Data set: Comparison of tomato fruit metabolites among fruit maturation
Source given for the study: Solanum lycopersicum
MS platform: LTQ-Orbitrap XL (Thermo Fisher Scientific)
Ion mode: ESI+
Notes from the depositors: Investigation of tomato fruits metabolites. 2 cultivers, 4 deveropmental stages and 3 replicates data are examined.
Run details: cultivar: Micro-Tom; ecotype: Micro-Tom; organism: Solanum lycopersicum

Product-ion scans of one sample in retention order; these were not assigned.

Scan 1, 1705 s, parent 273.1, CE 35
272.8;1000

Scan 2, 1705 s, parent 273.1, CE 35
187.7;39 | 210.9;103 | 225.9;80 | 227.6;63 | 231.3;75 | 232.6;140 | 237.6;298 | 245.1;55 | 255.7;1000 | 256.8;763

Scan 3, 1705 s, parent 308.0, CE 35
112.9;1 | 124.9;1 | 150.0;1 | 212.1;1 | 215.1;1 | 218.9;1 | 225.9;1 | 241.0;1 | 243.8;1 | 250.1;1 | 261.9;1 | 271.8;1 | 272.7;2 | 279.7;1 | 280.8;1 | 286.7;1 | 287.8;1 | 289.3;1 | 289.9;3 | 290.8;3 | 307.6;1000

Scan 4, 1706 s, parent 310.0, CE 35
112.8;1 | 131.9;1 | 154.1;1 | 182.8;1 | 186.8;1 | 249.9;1 | 252.2;1 | 254.8;1 | 263.8;1 | 264.8;1 | 281.8;1 | 283.7;1 | 291.3;1 | 292.0;4 | 292.8;1 | 295.8;1 | 301.0;1 | 309.6;1000

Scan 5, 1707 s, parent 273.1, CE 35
272.8;1000

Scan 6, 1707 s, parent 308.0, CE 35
126.8;1 | 177.9;1 | 181.9;1 | 187.0;1 | 207.8;1 | 219.9;1 | 231.8;1 | 235.3;1 | 248.2;1 | 248.8;1 | 261.9;1 | 265.0;1 | 272.2;1 | 272.8;1 | 279.8;2 | 297.7;1 | 307.7;1000

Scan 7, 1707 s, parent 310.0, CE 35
211.8;1 | 225.0;1 | 250.9;1 | 251.8;1 | 260.9;1 | 267.7;5 | 268.7;1 | 281.8;1 | 291.8;4 | 292.8;3 | 309.6;1000

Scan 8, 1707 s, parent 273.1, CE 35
213.4;34 | 214.1;47 | 216.0;75 | 225.9;38 | 228.0;43 | 228.9;72 | 232.8;51 | 237.7;148 | 255.7;396 | 256.8;1000

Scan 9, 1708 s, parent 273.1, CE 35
272.8;1000

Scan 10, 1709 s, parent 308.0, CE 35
89.9;1 | 137.1;1 | 233.8;1 | 247.9;1 | 248.7;1 | 262.9;1 | 266.8;1 | 272.3;1 | 273.0;1 | 290.7;5 | 295.3;1 | 307.6;1000

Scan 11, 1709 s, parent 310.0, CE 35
126.0;1 | 140.0;1 | 161.0;1 | 184.0;1 | 209.9;1 | 233.9;1 | 245.8;1 | 249.7;1 | 251.9;1 | 263.8;1 | 274.0;1 | 279.8;1 | 291.7;4 | 292.9;1 | 301.0;1 | 309.6;1000

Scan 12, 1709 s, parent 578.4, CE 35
578.2;1000

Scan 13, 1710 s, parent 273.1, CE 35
272.8;1000

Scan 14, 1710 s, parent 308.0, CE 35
126.9;1 | 187.9;1 | 219.0;1 | 222.9;1 | 243.9;1 | 247.9;1 | 250.1;1 | 265.7;5 | 266.7;1 | 271.7;1 | 277.8;1 | 280.0;1 | 287.8;1 | 290.0;4 | 290.8;3 | 307.6;1000

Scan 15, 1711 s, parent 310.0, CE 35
192.0;1 | 250.9;1 | 251.8;1 | 256.1;1 | 263.9;1 | 272.9;1 | 274.1;1 | 278.9;1 | 281.8;1 | 284.0;1 | 289.8;1 | 291.8;4 | 292.8;2 | 300.8;1 | 309.6;1000

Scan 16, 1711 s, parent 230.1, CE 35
229.7;1000

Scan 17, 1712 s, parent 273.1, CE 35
272.7;1000

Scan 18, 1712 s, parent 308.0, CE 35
307.7;1000

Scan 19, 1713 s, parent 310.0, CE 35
138.8;1 | 139.9;1 | 193.8;1 | 194.8;1 | 222.8;1 | 228.8;1 | 249.8;1 | 252.0;1 | 263.2;1 | 263.8;1 | 267.7;6 | 268.7;1 | 274.3;1 | 281.7;1 | 282.9;1 | 291.3;1 | 292.0;4 | 292.9;1 | 301.4;1 | 309.7;1000

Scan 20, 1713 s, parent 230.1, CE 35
211.7;11 | 229.7;1000

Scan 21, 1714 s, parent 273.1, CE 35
272.8;1000

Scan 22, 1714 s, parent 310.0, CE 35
138.9;1 | 166.8;1 | 192.9;1 | 196.9;1 | 249.8;1 | 251.9;1 | 267.8;5 | 268.8;1 | 273.8;1 | 274.7;1 | 279.0;1 | 280.0;1 | 281.7;1 | 289.7;1 | 291.0;1 | 291.8;5 | 292.9;1 | 309.7;1000

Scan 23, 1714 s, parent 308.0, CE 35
144.9;1 | 145.8;1 | 226.8;1 | 233.8;1 | 248.7;1 | 261.7;1 | 265.7;7 | 266.7;1 | 272.1;1 | 272.7;1 | 278.8;1 | 279.8;1 | 283.9;1 | 289.7;3 | 290.9;2 | 298.0;1 | 307.6;1000

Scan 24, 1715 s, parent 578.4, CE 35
520.7;6 | 548.7;6 | 571.7;7 | 578.2;1000

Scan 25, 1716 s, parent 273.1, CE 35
272.8;1000

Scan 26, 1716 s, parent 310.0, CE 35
141.8;34 | 152.2;78 | 171.1;47 | 184.0;112 | 206.0;37 | 245.8;32 | 250.0;87 | 252.0;118 | 263.8;184 | 264.9;32 | 267.7;731 | 268.7;150 | 275.1;71 | 281.8;133 | 291.8;1000 | 293.3;52

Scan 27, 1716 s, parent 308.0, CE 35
89.9;1 | 126.9;1 | 240.0;1 | 262.1;1 | 266.9;1 | 269.7;1 | 280.2;1 | 287.3;1 | 289.7;2 | 290.8;4 | 307.6;1000

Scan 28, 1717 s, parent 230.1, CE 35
181.8;1 | 211.8;11 | 229.7;1000

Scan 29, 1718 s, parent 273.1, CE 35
254.7;5 | 272.7;1000

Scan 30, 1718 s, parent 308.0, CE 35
307.7;1000
